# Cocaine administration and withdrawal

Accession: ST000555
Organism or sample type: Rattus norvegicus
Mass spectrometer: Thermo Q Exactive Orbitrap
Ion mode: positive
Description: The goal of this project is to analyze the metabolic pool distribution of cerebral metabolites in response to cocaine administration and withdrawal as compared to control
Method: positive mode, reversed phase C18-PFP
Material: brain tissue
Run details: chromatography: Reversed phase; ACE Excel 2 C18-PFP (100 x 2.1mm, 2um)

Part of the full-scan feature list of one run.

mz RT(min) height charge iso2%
579.9 5.44 2.8e4 - -
705.4 5.44 2.8e4 - -
281.2 5.45 1.2e5 - -
280.0 5.45 9.4e4 - -
264.3 5.45 6.2e4 - -
550.4 5.45 4.8e4 - -
586.2 5.45 3.7e4 - -
736.6 5.45 3.0e4 - -
273.2 5.46 1.0e5 - -
569.1 5.46 8.1e4 - -
585.6 5.46 4.1e4 - -
751.1 5.46 3.8e4 - -
880.7 5.46 3.6e4 - -
811.6 5.46 3.6e4 - -
272.4 5.46 8.1e4 - -
570.3 5.46 7.5e4 1 30
282.3 5.46 6.1e4 - -
469.4 5.46 5.5e4 - -
265.1 5.46 4.7e4 - -
621.4 5.46 4.2e4 - -
336.3 5.46 4.0e4 - -
531.6 5.46 3.9e4 - -
578.3 5.46 3.8e4 - -
659.1 5.46 3.6e4 - -
540.6 5.46 3.5e4 - -
652.5 5.46 2.9e4 - -
700.1 5.46 2.7e4 - -
605.4 5.47 7.5e4 - -
251.3 5.47 3.5e4 - -
604.4 5.47 3.3e4 - -
456.4 5.47 3.2e4 - -
573.4 5.47 2.9e4 - -
533.2 5.47 2.8e4 - -
882.5 5.47 2.7e4 - -
290.2 5.48 3.6e4 - -
622.2 5.48 3.2e4 - -
961.7 5.48 2.8e4 1 -
713.4 5.48 2.7e4 - -
294.2 5.48 1.0e5 - -
526.4 5.48 4.3e4 - -
277.2 5.48 4.2e4 - -
888.2 5.48 3.8e4 - -
556.3 5.48 3.5e4 - -
328.3 5.48 3.0e4 - -
267.5 5.48 2.8e4 - -
299.3 5.49 7.3e4 - -
331.2 5.49 5.9e4 - -
702.6 5.49 4.4e4 - -
295.3 5.49 4.0e4 - -
614.4 5.49 4.0e4 - -
293.3 5.49 3.4e4 - -
449.5 5.49 3.3e4 - -
624.7 5.49 2.7e4 - -
673.5 5.49 2.7e4 - -
487.5 5.49 2.7e4 - -
333.2 5.50 7.7e4 - -
702.3 5.50 4.5e4 - -
424.4 5.50 4.2e4 - -
563.5 5.50 4.1e4 - -
630.3 5.50 3.8e4 - -
706.4 5.50 3.7e4 - -
670.2 5.50 3.1e4 - -
471.6 5.50 3.0e4 - -
816.5 5.50 2.9e4 - -
555.5 5.50 2.9e4 - -
616.3 5.50 2.8e4 - -
515.2 5.50 2.7e4 - -
366.4 5.50 8.2e4 - -
329.2 5.50 8.0e4 - -
989.0 5.50 5.3e4 - -
704.5 5.50 4.6e4 - -
793.5 5.50 4.0e4 1 -
975.1 5.50 3.9e4 - -
568.3 5.50 3.7e4 - -
257.0 5.50 3.5e4 - -
752.4 5.50 3.5e4 - -
881.5 5.50 3.3e4 - -
941.4 5.50 3.0e4 - -
477.3 5.50 3.0e4 - -
368.4 5.50 2.9e4 - -
365.4 5.50 2.9e4 - -
894.0 5.50 2.9e4 - -
728.2 5.51 1.0e5 1 -
664.4 5.51 5.8e4 - -
691.4 5.51 5.0e4 - -
419.5 5.51 4.8e4 - -
334.3 5.51 4.7e4 - -
160.4 5.51 4.6e4 - -
310.3 5.51 3.3e4 - -
297.3 5.51 3.1e4 - -
385.4 5.51 3.1e4 - -
817.5 5.51 3.0e4 - -
197.1 5.51 2.9e4 - -
565.6 5.51 2.7e4 - -
628.2 5.51 2.7e4 - -
557.4 5.51 2.7e4 - -
454.2 5.52 1.2e5 - -
332.1 5.52 1.0e5 - -
330.2 5.52 6.2e4 - -
309.3 5.52 4.8e4 - -
